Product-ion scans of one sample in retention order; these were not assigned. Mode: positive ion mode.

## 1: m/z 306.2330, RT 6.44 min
81.071 ... 93 / 95.085 ... 66 / 109.105 ... 77 / 144.094 ... 100 / 155.111 ... 30 / 163.153 ... 100 / 185.137 ... 80 / 189.157 ... 28 / 193.049 ... 84 / 203.143 ... 35 / 219.171 ... 30 / 222.137 ... 28 / 224.070 ... 33 / 228.177 ... 23 / 242.205 ... 28 / 247.154 ... 24 / 265.071 ... 31 / 275.202 ... 25 / 287.118 ... 28 / 287.170 ... 37 / 287.240 ... 62 / 291.075 ... 41 / 291.112 ... 33 / 291.273 ... 26

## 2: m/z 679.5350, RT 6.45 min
81.017 ... 19 / 150.054 ... 11 / 171.103 ... 11 / 176.972 ... 10 / 184.073 ... 72 / 185.078 ... 9 / 192.051 ... 9 / 192.091 ... 9 / 194.113 ... 61 / 206.114 ... 74 / 220.128 ... 100 / 221.135 ... 18 / 248.127 ... 15 / 248.203 ... 11 / 266.126 ... 18 / 266.141 ... 61 / 267.143 ... 39 / 280.242 ... 10 / 294.126 ... 10 / 302.253 ... 9 / 312.140 ... 9 / 318.228 ... 12 / 318.243 ... 31 / 319.253 ... 13 / 334.245 ... 18 / 337.248 ... 15 / 366.230 ... 15 / 474.350 ... 11 / 508.300 ... 9 / 545.406 ... 9 / 551.248 ... 9 / 600.425 ... 19 / 609.426 ... 11 / 647.385 ... 12 / 677.522 ... 10 / 679.538 ... 33

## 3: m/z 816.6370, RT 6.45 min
86.097 ... 11 / 104.106 ... 6 / 184.072 ... 97 / 184.206 ... 8 / 185.072 ... 10 / 186.082 ... 5 / 338.246 ... 5 / 393.277 ... 5 / 430.388 ... 4 / 491.312 ... 4 / 535.252 ... 7 / 535.288 ... 100 / 536.260 ... 5 / 536.281 ... 8 / 536.306 ... 7 / 536.547 ... 6 / 639.493 ... 15 / 640.516 ... 5 / 801.589 ... 4

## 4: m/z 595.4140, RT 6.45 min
79.056 ... 21 / 109.103 ... 21 / 159.117 ... 14 / 186.987 ... 17 / 187.093 ... 12 / 213.099 ... 13 / 228.195 ... 11 / 232.217 ... 13 / 243.202 ... 28 / 245.220 ... 13 / 251.119 ... 33 / 263.232 ... 13 / 285.265 ... 21 / 297.112 ... 25 / 298.271 ... 12 / 317.211 ... 100 / 319.226 ... 43 / 321.240 ... 22 / 375.249 ... 11 / 494.329 ... 17 / 521.442 ... 13 / 523.373 ... 18 / 535.360 ... 11 / 553.350 ... 18 / 555.441 ... 15 / 578.424 ... 15 / 578.517 ... 12 / 579.430 ... 15

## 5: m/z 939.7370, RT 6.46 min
659.363 ... 61 / 683.359 ... 100 / 684.360 ... 26

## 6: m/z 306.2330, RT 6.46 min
124.086 ... 35 / 132.091 ... 27 / 148.129 ... 25 / 165.130 ... 34 / 184.029 ... 25 / 185.131 ... 46 / 194.152 ... 34 / 195.126 ... 19 / 211.149 ... 17 / 213.158 ... 29 / 214.168 ... 20 / 215.179 ... 23 / 221.043 ... 17 / 223.866 ... 46 / 223.947 ... 28 / 253.079 ... 18 / 254.245 ... 21 / 263.166 ... 25 / 263.262 ... 24 / 264.197 ... 100 / 266.005 ... 17 / 268.971 ... 28 / 281.054 ... 19 / 290.148 ... 40 / 291.215 ... 20

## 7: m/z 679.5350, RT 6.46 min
148.992 ... 14 / 165.115 ... 40 / 184.074 ... 20 / 194.115 ... 86 / 195.108 ... 11 / 195.130 ... 10 / 213.031 ... 8 / 220.130 ... 100 / 221.131 ... 31 / 232.129 ... 13 / 234.144 ... 9 / 248.121 ... 13 / 248.164 ... 17 / 262.184 ... 9 / 263.253 ... 9 / 266.136 ... 39 / 267.136 ... 9 / 291.241 ... 12 / 312.141 ... 26 / 317.107 ... 9 / 318.241 ... 57 / 341.144 ... 8 / 364.264 ... 24 / 366.221 ... 11 / 368.201 ... 13 / 382.220 ... 17 / 405.269 ... 9 / 421.305 ... 13 / 474.347 ... 9 / 547.020 ... 8 / 549.317 ... 24 / 639.334 ... 8 / 641.368 ... 10 / 679.526 ... 32

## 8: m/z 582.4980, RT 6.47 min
311.294 ... 10 / 368.353 ... 100 / 369.356 ... 22 / 563.519 ... 5

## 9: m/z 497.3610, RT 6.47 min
175.079 ... 1 / 289.202 ... 1 / 329.195 ... 1 / 329.264 ... 1 / 331.151 ... 2 / 345.237 ... 1 / 347.252 ... 1 / 375.292 ... 1 / 387.204 ... 5 / 415.314 ... 1 / 443.271 ... 15 / 444.264 ... 1 / 444.279 ... 1 / 459.262 ... 1 / 459.302 ... 1 / 459.341 ... 1 / 465.370 ... 1 / 479.238 ... 1 / 479.347 ... 1 / 479.382 ... 1 / 483.338 ... 1 / 497.360 ... 100

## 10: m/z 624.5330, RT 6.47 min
89.062 ... 16 / 102.071 ... 11 / 117.075 ... 8 / 139.112 ... 9 / 155.072 ... 9 / 161.136 ... 14 / 173.105 ... 8 / 177.120 ... 7 / 281.157 ... 12 / 289.175 ... 10 / 325.185 ... 8 / 327.248 ... 10 / 331.238 ... 10 / 344.260 ... 100 / 345.269 ... 24 / 417.309 ... 10 / 431.328 ... 9 / 451.273 ... 19 / 480.414 ... 9 / 567.215 ... 8 / 568.439 ... 9 / 605.357 ... 11 / 607.251 ... 39 / 607.471 ... 8

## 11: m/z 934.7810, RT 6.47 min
245.225 ... 6 / 263.236 ... 6 / 311.262 ... 4 / 313.274 ... 98 / 314.278 ... 23 / 337.275 ... 100 / 338.275 ... 18 / 339.284 ... 7 / 575.504 ... 82 / 576.506 ... 43 / 577.511 ... 11

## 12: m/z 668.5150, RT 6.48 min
87.099 ... 24 / 89.059 ... 68 / 107.086 ... 48 / 147.075 ... 42 / 155.073 ... 31 / 178.123 ... 23 / 179.067 ... 33 / 184.075 ... 26 / 189.131 ... 25 / 239.173 ... 29 / 286.183 ... 25 / 311.296 ... 23 / 318.298 ... 40 / 319.193 ... 33 / 331.185 ... 23 / 333.196 ... 37 / 334.195 ... 26 / 337.283 ... 26 / 339.296 ... 24 / 339.351 ... 34 / 371.263 ... 25 / 389.165 ... 25 / 553.331 ... 25 / 568.459 ... 29 / 570.382 ... 40 / 573.402 ... 64 / 574.249 ... 100 / 599.498 ... 49 / 608.484 ... 25 / 650.346 ... 35

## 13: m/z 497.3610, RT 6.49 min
86.092 ... 1 / 89.059 ... 1 / 107.088 ... 2 / 117.093 ... 1 / 156.983 ... 1 / 165.097 ... 1 / 171.155 ... 1 / 173.012 ... 1 / 191.036 ... 1 / 201.007 ... 1 / 260.217 ... 1 / 275.078 ... 1 / 278.093 ... 1 / 281.025 ... 1 / 288.725 ... 1 / 297.183 ... 1 / 310.248 ... 1 / 327.225 ... 1 / 332.093 ... 1 / 359.230 ... 1 / 364.206 ... 1 / 387.209 ... 5 / 391.292 ... 1 / 417.130 ... 1 / 443.267 ... 15 / 444.265 ... 1 / 444.280 ... 1 / 457.327 ... 1 / 459.436 ... 1 / 478.403 ... 1 / 481.431 ... 2 / 497.361 ... 100

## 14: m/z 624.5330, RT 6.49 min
87.047 ... 11 / 89.059 ... 16 / 107.084 ... 11 / 129.023 ... 12 / 133.085 ... 22 / 134.092 ... 11 / 142.125 ... 11 / 193.123 ... 16 / 291.219 ... 18 / 304.238 ... 10 / 313.272 ... 10 / 327.200 ... 12 / 344.255 ... 100 / 345.256 ... 15 / 369.108 ... 14 / 421.343 ... 21 / 440.277 ... 11 / 507.241 ... 11 / 507.411 ... 20 / 584.502 ... 12 / 589.478 ... 17 / 607.255 ... 15 / 620.664 ... 12

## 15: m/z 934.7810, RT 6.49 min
239.234 ... 5 / 245.227 ... 6 / 313.275 ... 100 / 314.278 ... 21 / 337.274 ... 96 / 338.276 ... 12 / 575.503 ... 96 / 576.506 ... 39 / 577.511 ... 5

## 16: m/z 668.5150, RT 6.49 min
60.084 ... 37 / 81.069 ... 33 / 89.059 ... 64 / 89.066 ... 34 / 106.075 ... 55 / 133.089 ... 96 / 147.125 ... 100 / 167.178 ... 60 / 184.074 ... 90 / 188.032 ... 41 / 251.121 ... 76 / 281.161 ... 34 / 293.243 ... 30 / 297.184 ... 38 / 311.298 ... 62 / 313.223 ... 50 / 320.289 ... 77 / 324.133 ... 37 / 325.305 ... 30 / 333.204 ... 70 / 338.188 ... 78 / 339.278 ... 34 / 341.271 ... 37 / 355.294 ... 32 / 391.265 ... 35 / 505.357 ... 43 / 509.387 ... 33 / 583.285 ... 87 / 599.509 ... 33 / 607.224 ... 31 / 613.348 ... 30 / 629.465 ... 29 / 636.527 ... 33 / 650.498 ... 38 / 668.521 ... 34

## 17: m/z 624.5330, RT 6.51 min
344.252 ... 100 / 344.269 ... 59 / 345.262 ... 39

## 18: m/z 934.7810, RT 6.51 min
245.231 ... 4 / 293.309 ... 8 / 293.876 ... 10 / 313.274 ... 100 / 314.278 ... 19 / 337.274 ... 82 / 338.277 ... 22 / 453.318 ... 4 / 575.503 ... 86 / 576.506 ... 37 / 577.507 ... 6

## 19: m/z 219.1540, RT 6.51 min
67.053 ... 9 / 81.072 ... 18 / 93.066 ... 13 / 93.073 ... 12 / 96.973 ... 14 / 107.084 ... 28 / 107.092 ... 12 / 109.097 ... 10 / 121.100 ... 35 / 135.084 ... 13 / 135.114 ... 60 / 136.993 ... 42 / 137.130 ... 25 / 138.983 ... 13 / 141.010 ... 11 / 149.132 ... 100 / 151.080 ... 16 / 163.153 ... 40 / 178.074 ... 16 / 181.159 ... 16 / 182.105 ... 11 / 186.030 ... 13 / 190.117 ... 16 / 192.109 ... 11 / 201.045 ... 11 / 201.129 ... 9 / 202.052 ... 23 / 205.161 ... 13 / 208.122 ... 11

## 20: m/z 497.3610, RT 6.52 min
121.100 ... 2 / 193.159 ... 1 / 203.064 ... 3 / 230.130 ... 1 / 235.150 ... 1 / 243.207 ... 1 / 277.298 ... 1 / 281.164 ... 1 / 311.160 ... 3 / 331.141 ... 1 / 337.254 ... 1 / 337.275 ... 1 / 347.253 ... 3 / 370.203 ... 1 / 387.221 ... 2 / 397.276 ... 2 / 403.251 ... 2 / 428.285 ... 1 / 433.256 ... 1 / 440.332 ... 1 / 441.259 ... 1 / 443.272 ... 18 / 444.274 ... 2 / 445.275 ... 2 / 446.294 ... 1 / 455.276 ... 1 / 457.277 ... 1 / 462.341 ... 1 / 466.352 ... 1 / 479.251 ... 1 / 480.394 ... 1 / 481.323 ... 1 / 497.359 ... 100

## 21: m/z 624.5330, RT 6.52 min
125.099 ... 12 / 262.253 ... 12 / 281.167 ... 12 / 295.192 ... 11 / 336.213 ... 29 / 344.257 ... 100 / 345.257 ... 29 / 436.379 ... 9 / 589.477 ... 10

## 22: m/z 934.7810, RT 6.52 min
123.118 ... 4 / 246.229 ... 4 / 313.274 ... 100 / 314.277 ... 21 / 337.274 ... 76 / 338.275 ... 14 / 575.501 ... 78 / 576.511 ... 30 / 577.503 ... 5

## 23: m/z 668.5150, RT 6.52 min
87.045 ... 25 / 119.082 ... 24 / 155.031 ... 46 / 157.019 ... 32 / 161.127 ... 25 / 195.119 ... 52 / 236.161 ... 28 / 239.081 ... 29 / 263.232 ... 41 / 281.169 ... 43 / 284.085 ... 33 / 311.294 ... 53 / 313.204 ... 27 / 313.219 ... 35 / 317.213 ... 42 / 325.274 ... 35 / 331.195 ... 35 / 333.183 ... 32 / 333.206 ... 33 / 339.290 ... 31 / 351.266 ... 25 / 375.254 ... 52 / 377.342 ... 35 / 458.299 ... 100 / 461.207 ... 23 / 477.339 ... 31 / 479.318 ... 38 / 497.110 ... 69 / 503.386 ... 23 / 511.330 ... 22 / 526.449 ... 38 / 552.934 ... 22 / 555.440 ... 25 / 563.383 ... 22 / 646.384 ... 27 / 652.449 ... 26

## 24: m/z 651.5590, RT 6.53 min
119.081 ... 24 / 149.102 ... 19 / 156.986 ... 24 / 159.000 ... 13 / 170.997 ... 30 / 184.074 ... 33 / 221.128 ... 15 / 257.066 ... 18 / 279.189 ... 11 / 299.102 ... 19 / 309.100 ... 27 / 317.207 ... 17 / 319.306 ... 12 / 336.249 ... 13 / 337.226 ... 21 / 339.251 ... 100 / 339.290 ... 13 / 353.270 ... 11 / 355.181 ... 17 / 356.244 ... 12 / 357.186 ... 18 / 394.260 ... 25 / 394.375 ... 14 / 395.275 ... 87 / 396.285 ... 23 / 409.315 ... 14 / 443.361 ... 24 / 448.244 ... 14 / 597.326 ... 14 / 616.392 ... 17 / 617.498 ... 13 / 632.525 ... 16 / 633.396 ... 43 / 633.429 ... 24 / 634.415 ... 55 / 635.518 ... 16

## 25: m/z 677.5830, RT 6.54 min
91.965 ... 38 / 125.003 ... 41 / 133.106 ... 21 / 168.048 ... 42 / 184.078 ... 100 / 194.115 ... 91 / 206.118 ... 54 / 220.127 ... 62 / 270.041 ... 33 / 273.771 ... 25 / 318.230 ... 22 / 339.255 ... 24 / 350.267 ... 38 / 367.210 ... 21 / 381.185 ... 26 / 395.280 ... 32 / 491.383 ... 30 / 551.405 ... 23 / 661.436 ... 49 / 662.433 ... 22

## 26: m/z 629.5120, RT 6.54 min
97.111 ... 23 / 107.087 ... 13 / 121.106 ... 40 / 123.085 ... 20 / 135.120 ... 13 / 145.034 ... 13 / 153.094 ... 14 / 177.115 ... 12 / 193.127 ... 13 / 242.200 ... 13 / 253.197 ... 14 / 257.189 ... 24 / 264.264 ... 17 / 275.187 ... 18 / 277.212 ... 15 / 293.208 ... 100 / 294.200 ... 17 / 337.279 ... 18 / 351.258 ... 25 / 353.173 ... 23 / 365.263 ... 13 / 388.321 ... 11 / 396.321 ... 11 / 513.434 ... 11 / 563.420 ... 35 / 579.364 ... 17 / 596.860 ... 12 / 597.384 ... 25 / 597.402 ... 65 / 613.420 ... 31 / 613.457 ... 21

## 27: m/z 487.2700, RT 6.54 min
79.049 ... 39 / 97.099 ... 25 / 106.070 ... 42 / 135.121 ... 40 / 147.049 ... 29 / 149.100 ... 71 / 159.118 ... 42 / 183.125 ... 25 / 190.985 ... 45 / 197.080 ... 45 / 204.070 ... 32 / 209.143 ... 49 / 216.149 ... 44 / 289.169 ... 64 / 307.145 ... 45 / 317.211 ... 26 / 379.295 ... 25 / 396.367 ... 26 / 407.856 ... 27 / 431.235 ... 100 / 432.242 ... 29 / 434.311 ... 31 / 445.276 ... 25 / 445.370 ... 42 / 447.267 ... 42 / 448.382 ... 48 / 449.271 ... 62 / 449.306 ... 67 / 457.201 ... 40 / 469.361 ... 33 / 470.337 ... 68 / 470.369 ... 88 / 471.370 ... 38 / 472.306 ... 26

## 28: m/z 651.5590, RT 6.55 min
86.095 ... 41 / 89.060 ... 80 / 119.084 ... 19 / 151.109 ... 19 / 177.050 ... 19 / 183.115 ... 51 / 184.072 ... 71 / 199.112 ... 31 / 199.148 ... 22 / 227.123 ... 22 / 227.132 ... 20 / 243.206 ... 38 / 246.083 ... 27 / 279.088 ... 44 / 293.198 ... 25 / 301.323 ... 28 / 304.281 ... 21 / 337.408 ... 54 / 339.243 ... 97 / 339.263 ... 83 / 339.288 ... 28 / 353.268 ... 28 / 359.263 ... 27 / 380.294 ... 21 / 395.282 ... 100 / 396.286 ... 37 / 396.319 ... 19 / 439.144 ... 43 / 448.471 ... 25 / 454.558 ... 20 / 483.315 ... 32 / 549.009 ... 21 / 616.502 ... 32 / 618.430 ... 25 / 633.389 ... 21 / 635.434 ... 19

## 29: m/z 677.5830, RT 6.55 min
184.072 ... 64 / 194.111 ... 100 / 195.130 ... 27 / 312.152 ... 29 / 318.199 ... 27 / 318.239 ... 50 / 339.250 ... 45 / 366.226 ... 24 / 431.354 ... 21 / 506.366 ... 52 / 597.383 ... 28 / 599.503 ... 61 / 659.440 ... 41

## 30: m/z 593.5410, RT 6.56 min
105.068 ... 28 / 107.084 ... 15 / 109.102 ... 16 / 110.102 ... 19 / 160.152 ... 19 / 183.119 ... 14 / 187.150 ... 16 / 223.230 ... 18 / 245.231 ... 35 / 259.240 ... 13 / 262.215 ... 51 / 263.244 ... 27 / 281.254 ... 18 / 283.216 ... 12 / 283.268 ... 20 / 293.137 ... 18 / 313.274 ... 65 / 314.281 ... 16 / 327.271 ... 16 / 327.335 ... 16 / 336.224 ... 19 / 337.275 ... 100 / 338.274 ... 28 / 339.285 ... 16 / 352.327 ... 15 / 387.283 ... 12 / 403.265 ... 18 / 429.302 ... 13 / 523.370 ... 41 / 553.278 ... 21 / 575.510 ... 13 / 577.418 ... 26 / 577.516 ... 15 / 579.373 ... 18

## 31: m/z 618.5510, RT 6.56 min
81.072 ... 6 / 117.034 ... 10 / 135.116 ... 5 / 145.028 ... 62 / 146.028 ... 9 / 147.117 ... 5 / 177.055 ... 100 / 178.056 ... 12 / 178.066 ... 7 / 263.237 ... 5 / 337.274 ... 9 / 339.285 ... 5 / 403.298 ... 4 / 525.467 ... 10 / 543.468 ... 4 / 584.382 ... 4 / 599.502 ... 12 / 600.521 ... 6

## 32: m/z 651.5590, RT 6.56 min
86.099 ... 36 / 119.086 ... 35 / 121.100 ... 24 / 124.084 ... 23 / 124.978 ... 25 / 139.074 ... 19 / 161.138 ... 44 / 163.151 ... 20 / 165.127 ... 44 / 184.080 ... 57 / 219.071 ... 20 / 289.173 ... 22 / 307.297 ... 22 / 324.170 ... 19 / 338.241 ... 17 / 339.249 ... 100 / 340.248 ... 61 / 351.259 ... 36 / 367.253 ... 24 / 395.275 ... 72 / 407.319 ... 30 / 424.317 ... 32 / 425.260 ... 30 / 460.943 ... 19 / 465.259 ... 17 / 491.373 ... 60 / 493.368 ... 39 / 523.337 ... 19 / 541.385 ... 22 / 550.573 ... 20 / 599.502 ... 17 / 603.226 ... 19 / 615.522 ... 19 / 617.508 ... 20 / 635.383 ... 23

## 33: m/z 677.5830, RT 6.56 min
81.017 ... 26 / 125.001 ... 24 / 137.067 ... 24 / 144.094 ... 31 / 165.111 ... 32 / 184.073 ... 100 / 194.113 ... 45 / 206.121 ... 31 / 312.136 ... 45 / 339.248 ... 43 / 339.280 ... 24 / 489.368 ... 25 / 509.369 ... 35

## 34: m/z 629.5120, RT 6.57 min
95.087 ... 17 / 109.105 ... 23 / 135.123 ... 12 / 139.113 ... 13 / 177.113 ... 15 / 185.126 ... 15 / 195.076 ... 16 / 197.136 ... 13 / 201.052 ... 11 / 229.049 ... 16 / 275.199 ... 44 / 275.212 ... 29 / 277.231 ... 11 / 292.175 ... 16 / 293.211 ... 84 / 294.211 ... 20 / 306.279 ... 11 / 335.222 ... 15 / 339.237 ... 13 / 339.295 ... 23 / 349.231 ... 18 / 351.250 ... 100 / 515.421 ... 14 / 539.377 ... 12 / 597.377 ... 14 / 597.403 ... 13 / 610.526 ... 13 / 611.471 ... 12 / 612.368 ... 14 / 613.396 ... 11 / 613.437 ... 40 / 614.441 ... 20 / 615.496 ... 30

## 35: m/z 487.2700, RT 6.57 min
109.068 ... 55 / 109.099 ... 18 / 111.087 ... 24 / 119.081 ... 18 / 137.052 ... 23 / 165.070 ... 29 / 185.004 ... 16 / 187.150 ... 17 / 202.981 ... 20 / 207.057 ... 35 / 227.141 ... 19 / 228.047 ... 96 / 239.197 ... 24 / 254.974 ... 19 / 254.987 ... 23 / 265.184 ... 16 / 285.009 ... 25 / 305.205 ... 21 / 309.187 ... 40 / 317.205 ... 19 / 335.017 ... 22 / 337.165 ... 18 / 337.271 ... 28 / 356.210 ... 24 / 418.331 ... 23 / 425.293 ... 56 / 435.306 ... 17 / 447.344 ... 22 / 448.261 ... 18 / 449.213 ... 24 / 451.326 ... 25 / 455.064 ... 33 / 455.329 ... 19 / 468.323 ... 25 / 471.391 ... 36 / 477.968 ... 100

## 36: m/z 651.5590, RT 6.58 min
93.073 ... 16 / 95.085 ... 10 / 96.090 ... 14 / 112.047 ... 11 / 122.091 ... 21 / 122.100 ... 19 / 134.087 ... 22 / 174.136 ... 11 / 184.071 ... 12 / 241.191 ... 10 / 252.156 ... 17 / 270.127 ... 31 / 280.234 ... 14 / 316.212 ... 14 / 317.217 ... 12 / 335.158 ... 11 / 339.246 ... 14 / 353.193 ... 15 / 353.276 ... 19 / 355.052 ... 100 / 371.163 ... 12 / 395.287 ... 18 / 396.283 ... 22 / 448.486 ... 17 / 505.303 ... 12 / 533.326 ... 14 / 576.102 ... 14 / 597.402 ... 18 / 609.388 ... 13 / 612.806 ... 10 / 615.483 ... 16 / 616.497 ... 17 / 618.514 ... 21 / 634.399 ... 12 / 636.375 ... 15

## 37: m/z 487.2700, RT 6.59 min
105.077 ... 24 / 107.091 ... 34 / 109.103 ... 40 / 118.077 ... 24 / 123.112 ... 26 / 161.096 ... 44 / 203.179 ... 24 / 243.105 ... 28 / 285.121 ... 87 / 317.203 ... 65 / 321.251 ... 30 / 331.844 ... 23 / 333.179 ... 28 / 335.280 ... 27 / 337.192 ... 41 / 385.268 ... 47 / 387.318 ... 26 / 391.289 ... 60 / 415.258 ... 30 / 428.352 ... 27 / 431.232 ... 63 / 432.128 ... 23 / 448.261 ... 44 / 448.360 ... 100 / 448.390 ... 56 / 449.237 ... 70 / 449.257 ... 27 / 449.318 ... 30 / 449.386 ... 26 / 453.342 ... 44 / 456.358 ... 28 / 469.462 ... 36 / 470.208 ... 30 / 471.321 ... 24 / 472.442 ... 48 / 487.270 ... 53

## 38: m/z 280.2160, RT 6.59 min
242.248 ... 100 / 243.251 ... 7 / 245.227 ... 16 / 263.237 ... 16

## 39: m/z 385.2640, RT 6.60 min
222.141 ... 5 / 271.243 ... 6 / 275.082 ... 71 / 314.194 ... 4 / 329.171 ... 7 / 331.149 ... 100 / 333.153 ... 7

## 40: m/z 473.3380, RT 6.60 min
111.081 ... 1 / 124.123 ... 2 / 127.111 ... 1 / 133.105 ... 2 / 135.076 ... 1 / 146.029 ... 1 / 162.095 ... 1 / 168.102 ... 1 / 186.147 ... 1 / 189.132 ... 2 / 228.181 ... 1 / 230.117 ... 1 / 247.147 ... 1 / 265.254 ... 1 / 270.134 ... 1 / 289.138 ... 1 / 313.275 ... 1 / 322.254 ... 1 / 329.220 ... 1 / 363.193 ... 1 / 364.333 ... 1 / 368.225 ... 2 / 371.195 ... 1 / 373.273 ... 1 / 373.298 ... 1 / 376.208 ... 1 / 420.269 ... 2 / 429.943 ... 1 / 433.170 ... 1 / 436.306 ... 1 / 437.339 ... 1 / 455.353 ... 2 / 456.351 ... 1 / 458.306 ... 1 / 458.368 ... 6 / 473.344 ... 100

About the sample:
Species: Lecanicillium psalliotae
Acquired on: Xevo TQ MS
Sample: strain: H35; medium: brown rice
Study: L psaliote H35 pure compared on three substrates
